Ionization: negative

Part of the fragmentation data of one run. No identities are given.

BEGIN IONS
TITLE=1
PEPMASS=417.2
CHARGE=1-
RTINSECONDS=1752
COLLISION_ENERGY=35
171.0 1
207.0 100
207.9 11
209.0 3
275.0 16
277.0 1
304.1 96
305.0 21
306.1 4
347.8 66
348.8 74
349.9 10
370.0 2
370.8 5
373.0 6
374.4 1
380.0 3
381.3 1
397.7 1
399.0 2
END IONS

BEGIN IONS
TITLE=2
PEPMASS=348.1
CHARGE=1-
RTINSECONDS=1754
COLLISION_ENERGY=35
207.0 100
208.1 4
278.8 2
281.0 1
290.8 23
304.0 98
305.1 9
END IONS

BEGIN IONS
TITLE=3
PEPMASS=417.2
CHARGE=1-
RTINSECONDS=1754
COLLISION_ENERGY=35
206.9 100
208.1 11
209.1 6
274.9 20
275.9 1
280.8 3
304.0 95
305.0 17
306.0 7
347.8 64
348.8 84
349.8 8
370.0 5
370.8 4
372.3 4
372.9 12
373.6 1
379.9 4
381.0 2
388.9 2
END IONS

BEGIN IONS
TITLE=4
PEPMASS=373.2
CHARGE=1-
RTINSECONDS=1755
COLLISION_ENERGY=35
113.0 17
119.0 12
130.9 7
143.0 12
149.0 5
161.0 16
162.1 3
178.9 100
200.7 6
220.9 5
235.8 23
238.9 3
282.8 5
288.9 43
289.9 7
304.9 27
306.0 3
312.4 7
313.1 18
315.0 4
325.9 10
327.1 8
328.2 8
328.8 25
330.0 7
331.2 10
354.7 5
355.9 5
END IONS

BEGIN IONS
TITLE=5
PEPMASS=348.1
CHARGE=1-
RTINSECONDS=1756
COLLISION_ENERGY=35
207.0 93
208.1 3
278.9 3
290.9 26
304.0 100
305.1 5
END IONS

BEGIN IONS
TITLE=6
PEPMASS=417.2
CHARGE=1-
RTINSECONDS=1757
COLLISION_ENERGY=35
207.0 100
208.1 12
209.0 3
274.4 2
275.0 17
281.0 1
304.1 91
305.0 18
306.1 5
347.8 64
348.8 64
349.7 13
369.9 5
370.9 2
371.8 2
372.9 11
380.0 2
END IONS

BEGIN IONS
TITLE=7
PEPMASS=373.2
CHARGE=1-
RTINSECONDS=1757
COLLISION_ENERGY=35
113.0 20
119.1 11
143.0 19
146.0 4
148.8 9
161.0 34
179.0 100
203.0 4
235.8 11
283.2 5
288.7 27
289.7 9
301.1 6
302.2 3
303.6 3
304.9 39
306.0 11
313.1 20
314.3 4
315.0 5
316.5 4
317.1 5
326.4 17
327.8 18
328.8 22
329.8 16
354.0 5
355.3 3
END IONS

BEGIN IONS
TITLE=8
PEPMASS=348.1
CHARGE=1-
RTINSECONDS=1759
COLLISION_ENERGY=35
207.0 100
208.1 6
278.9 2
290.8 29
304.0 100
305.0 7
END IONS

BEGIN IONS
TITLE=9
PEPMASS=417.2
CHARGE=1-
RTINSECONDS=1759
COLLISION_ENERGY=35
206.9 100
208.0 15
209.0 4
270.0 1
274.8 12
275.9 3
281.0 1
304.1 88
305.1 17
306.2 5
345.9 1
347.8 61
348.9 68
349.9 12
357.1 1
370.2 6
371.0 3
373.0 9
379.9 2
399.0 1
END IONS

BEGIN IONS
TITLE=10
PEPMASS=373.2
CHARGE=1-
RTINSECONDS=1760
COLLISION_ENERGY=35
113.0 9
118.9 11
142.8 16
161.0 29
161.8 3
178.8 100
181.8 6
183.9 3
221.0 12
235.8 12
238.0 4
270.0 4
283.0 7
284.8 6
288.8 50
289.9 6
303.8 10
304.8 61
305.9 14
308.0 6
313.1 16
314.9 16
325.2 5
326.6 18
327.6 10
328.9 25
330.5 5
354.9 7
END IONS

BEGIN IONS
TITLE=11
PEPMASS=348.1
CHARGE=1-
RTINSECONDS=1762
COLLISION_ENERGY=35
207.0 100
208.0 3
278.9 3
290.9 25
304.0 97
305.1 6
END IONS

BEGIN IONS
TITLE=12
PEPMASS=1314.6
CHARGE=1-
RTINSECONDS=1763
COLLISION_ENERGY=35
1268.3 100
END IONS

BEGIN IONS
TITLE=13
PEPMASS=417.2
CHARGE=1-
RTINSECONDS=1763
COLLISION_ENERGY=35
207.0 93
208.0 10
208.9 3
274.9 19
276.1 1
282.9 2
304.0 100
305.0 12
306.1 5
347.8 69
348.8 66
350.0 10
370.2 2
370.9 1
372.9 5
380.0 1
END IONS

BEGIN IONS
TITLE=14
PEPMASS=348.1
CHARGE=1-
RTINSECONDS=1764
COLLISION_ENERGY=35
207.0 100
208.0 3
278.9 3
290.8 25
304.0 95
305.1 8
320.7 2
END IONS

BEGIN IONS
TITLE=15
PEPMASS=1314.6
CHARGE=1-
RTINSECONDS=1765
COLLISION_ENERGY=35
1268.3 100
END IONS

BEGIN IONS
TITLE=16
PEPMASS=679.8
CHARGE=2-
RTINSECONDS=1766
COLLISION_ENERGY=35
501.2 1
518.4 1
542.6 2
610.1 13
611.5 5
612.6 3
613.2 2
615.3 4
632.8 3
633.7 7
645.3 1
652.9 2
655.9 7
656.5 100
657.2 30
658.2 2
659.2 3
661.4 2
975.8 1
1136.3 6
1137.3 5
1209.3 1
1268.4 43
1269.5 16
1270.4 3
1313.9 5
1315.1 5
1316.2 1
END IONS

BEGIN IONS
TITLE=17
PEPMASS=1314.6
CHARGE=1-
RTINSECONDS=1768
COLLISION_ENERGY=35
1267.7 8
1268.4 100
END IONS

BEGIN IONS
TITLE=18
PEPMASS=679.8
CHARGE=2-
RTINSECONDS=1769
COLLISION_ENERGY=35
430.9 2
434.3 1
456.3 2
521.9 1
530.3 2
575.2 1
588.6 1
594.2 2
610.1 22
610.9 3
612.5 2
615.1 1
621.0 1
631.8 3
632.9 6
633.8 4
635.4 2
646.0 2
656.6 100
657.8 4
658.7 6
659.6 2
1136.0 6
1268.2 45
1269.4 20
1270.5 2
1313.8 3
1314.4 5
END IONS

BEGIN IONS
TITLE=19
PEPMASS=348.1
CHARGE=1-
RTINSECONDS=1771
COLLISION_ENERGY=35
207.0 97
208.1 4
279.0 2
290.9 23
304.0 100
305.1 5
END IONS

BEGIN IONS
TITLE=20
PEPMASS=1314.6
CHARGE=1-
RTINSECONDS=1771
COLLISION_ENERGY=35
1268.3 100
END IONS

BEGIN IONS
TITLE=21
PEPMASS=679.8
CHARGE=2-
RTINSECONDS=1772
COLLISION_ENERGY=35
533.9 1
542.6 3
544.7 1
590.0 2
596.6 2
610.0 9
611.3 3
612.5 4
632.2 2
633.0 6
634.1 5
634.9 1
650.4 2
656.6 100
657.6 2
658.4 2
659.6 2
663.3 1
665.2 1
1105.9 1
1136.4 3
1137.1 2
1267.7 2
1268.3 36
1269.4 20
1270.5 3
1314.1 3
1314.8 2
END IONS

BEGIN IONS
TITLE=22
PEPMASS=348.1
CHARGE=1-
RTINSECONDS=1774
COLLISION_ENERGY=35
207.0 97
208.1 3
279.0 3
290.9 26
304.1 100
305.1 5
END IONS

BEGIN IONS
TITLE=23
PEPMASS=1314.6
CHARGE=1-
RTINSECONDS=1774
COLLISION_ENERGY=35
1268.3 100
END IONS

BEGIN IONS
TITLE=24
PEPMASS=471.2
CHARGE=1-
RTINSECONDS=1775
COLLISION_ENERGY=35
263.1 3
402.8 2
424.9 100
426.0 5
427.1 9
428.0 2
433.3 1
END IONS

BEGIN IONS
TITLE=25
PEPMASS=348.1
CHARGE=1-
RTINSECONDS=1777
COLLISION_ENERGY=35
207.0 93
208.0 5
278.8 4
290.8 23
304.0 100
305.0 7
END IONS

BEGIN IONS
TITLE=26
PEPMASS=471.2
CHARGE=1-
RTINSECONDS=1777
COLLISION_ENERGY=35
162.9 1
263.1 4
413.0 1
424.8 100
425.8 5
427.1 8
END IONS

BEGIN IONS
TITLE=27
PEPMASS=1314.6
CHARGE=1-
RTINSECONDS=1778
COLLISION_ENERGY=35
1268.3 100
END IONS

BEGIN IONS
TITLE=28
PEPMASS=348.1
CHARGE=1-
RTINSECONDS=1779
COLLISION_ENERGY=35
207.0 95
208.1 5
278.9 3
290.8 22
304.0 100
305.1 8
END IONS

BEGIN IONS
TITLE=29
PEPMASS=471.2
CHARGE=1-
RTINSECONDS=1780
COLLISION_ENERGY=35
263.0 5
424.8 100
426.1 7
427.1 13
433.2 1
453.3 1
END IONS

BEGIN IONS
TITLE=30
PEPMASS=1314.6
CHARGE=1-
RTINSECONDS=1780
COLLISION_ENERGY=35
1268.3 100
END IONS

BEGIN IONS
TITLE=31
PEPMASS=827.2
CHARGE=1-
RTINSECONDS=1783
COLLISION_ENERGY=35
723.0 22
724.0 8
741.1 70
742.2 23
759.0 1
779.8 1
797.1 9
798.1 2
809.1 100
810.1 45
END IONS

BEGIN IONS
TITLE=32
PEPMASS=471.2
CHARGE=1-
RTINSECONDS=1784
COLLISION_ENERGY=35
163.0 1
263.1 2
304.5 1
350.0 1
390.4 1
401.9 2
402.7 1
403.9 3
414.7 1
424.8 100
425.9 4
426.9 39
427.9 1
443.0 2
452.9 1
END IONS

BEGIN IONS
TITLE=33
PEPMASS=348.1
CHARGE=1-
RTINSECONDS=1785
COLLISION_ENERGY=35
207.0 91
208.0 4
278.9 3
290.8 28
304.0 100
305.1 6
320.9 1
END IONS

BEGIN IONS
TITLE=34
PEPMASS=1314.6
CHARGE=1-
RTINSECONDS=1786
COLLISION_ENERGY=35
1268.3 100
END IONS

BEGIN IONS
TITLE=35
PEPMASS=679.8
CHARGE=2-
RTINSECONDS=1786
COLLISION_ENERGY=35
610.0 2
611.2 2
633.0 1
633.9 2
656.6 100
657.7 2
658.7 2
659.4 1
662.1 1
974.3 1
1106.4 2
1136.3 2
1137.4 1
1268.3 36
1269.3 22
1314.1 6
1315.2 2
END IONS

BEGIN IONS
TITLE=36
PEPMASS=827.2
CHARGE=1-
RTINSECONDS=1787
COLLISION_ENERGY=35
723.1 25
724.1 5
741.1 71
742.2 19
769.8 1
779.4 2
780.5 2
781.5 1
797.1 12
798.2 4
809.1 100
810.2 42
END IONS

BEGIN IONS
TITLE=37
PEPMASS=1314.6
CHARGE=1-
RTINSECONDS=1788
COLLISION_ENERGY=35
1268.3 100
END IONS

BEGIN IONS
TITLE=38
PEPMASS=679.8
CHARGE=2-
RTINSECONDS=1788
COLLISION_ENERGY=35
656.6 100
657.7 1
658.5 3
659.9 1
1106.5 2
1136.3 3
1137.4 2
1268.3 37
1269.4 19
1314.3 4
END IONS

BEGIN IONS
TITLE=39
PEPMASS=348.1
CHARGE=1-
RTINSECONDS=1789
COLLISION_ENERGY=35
207.0 100
208.1 3
279.0 2
290.9 25
304.0 99
305.0 8
END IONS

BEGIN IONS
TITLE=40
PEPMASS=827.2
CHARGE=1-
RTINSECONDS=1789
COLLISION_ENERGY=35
723.1 19
724.0 9
741.1 62
742.1 20
779.1 1
797.1 10
798.2 2
804.1 1
809.1 100
810.2 39
END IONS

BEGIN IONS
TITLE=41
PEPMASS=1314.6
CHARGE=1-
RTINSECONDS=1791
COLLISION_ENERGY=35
1268.3 100
END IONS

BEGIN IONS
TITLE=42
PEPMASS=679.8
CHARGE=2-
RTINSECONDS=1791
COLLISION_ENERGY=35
610.3 2
656.7 100
658.3 2
1106.2 2
1136.5 2
1268.3 34
1269.4 15
1314.2 5
END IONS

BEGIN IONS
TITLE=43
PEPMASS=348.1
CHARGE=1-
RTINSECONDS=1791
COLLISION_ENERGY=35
207.0 91
208.1 3
279.0 3
290.8 24
303.0 1
304.0 100
305.0 4
320.9 2
END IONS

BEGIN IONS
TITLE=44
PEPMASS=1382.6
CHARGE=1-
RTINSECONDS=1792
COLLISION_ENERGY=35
1268.3 5
1290.5 3
1336.1 100
END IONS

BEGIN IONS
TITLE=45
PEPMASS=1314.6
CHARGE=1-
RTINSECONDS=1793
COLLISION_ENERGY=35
1268.3 100
END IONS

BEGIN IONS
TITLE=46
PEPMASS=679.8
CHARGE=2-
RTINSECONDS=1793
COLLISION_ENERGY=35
610.1 1
634.1 1
656.6 100
657.9 4
658.9 2
1106.3 1
1136.3 2
1137.4 2
1268.3 31
1269.4 16
1313.9 3
1315.0 2
END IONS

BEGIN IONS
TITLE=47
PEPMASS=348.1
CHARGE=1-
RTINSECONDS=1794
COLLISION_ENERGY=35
207.0 94
208.0 4
278.9 2
290.9 28
304.0 100
305.1 7
320.8 1
END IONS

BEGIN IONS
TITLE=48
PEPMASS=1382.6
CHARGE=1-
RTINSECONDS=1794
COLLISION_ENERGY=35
1268.3 6
1290.5 4
1336.2 100
1345.5 1
END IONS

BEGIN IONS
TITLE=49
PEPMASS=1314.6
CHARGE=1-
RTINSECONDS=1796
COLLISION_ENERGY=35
1268.3 100
END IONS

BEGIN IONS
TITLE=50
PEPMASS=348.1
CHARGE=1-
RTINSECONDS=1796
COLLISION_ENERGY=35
207.0 96
208.1 3
278.9 2
290.9 27
304.0 100
305.1 6
END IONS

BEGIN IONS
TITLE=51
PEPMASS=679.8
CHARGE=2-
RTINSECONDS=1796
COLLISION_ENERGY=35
542.7 1
610.4 2
613.1 2
614.0 2
632.7 2
633.6 3
656.7 100
658.9 3
1106.5 2
1136.3 2
1137.4 1
1268.4 35
1269.5 13
1314.1 4
1315.0 5
END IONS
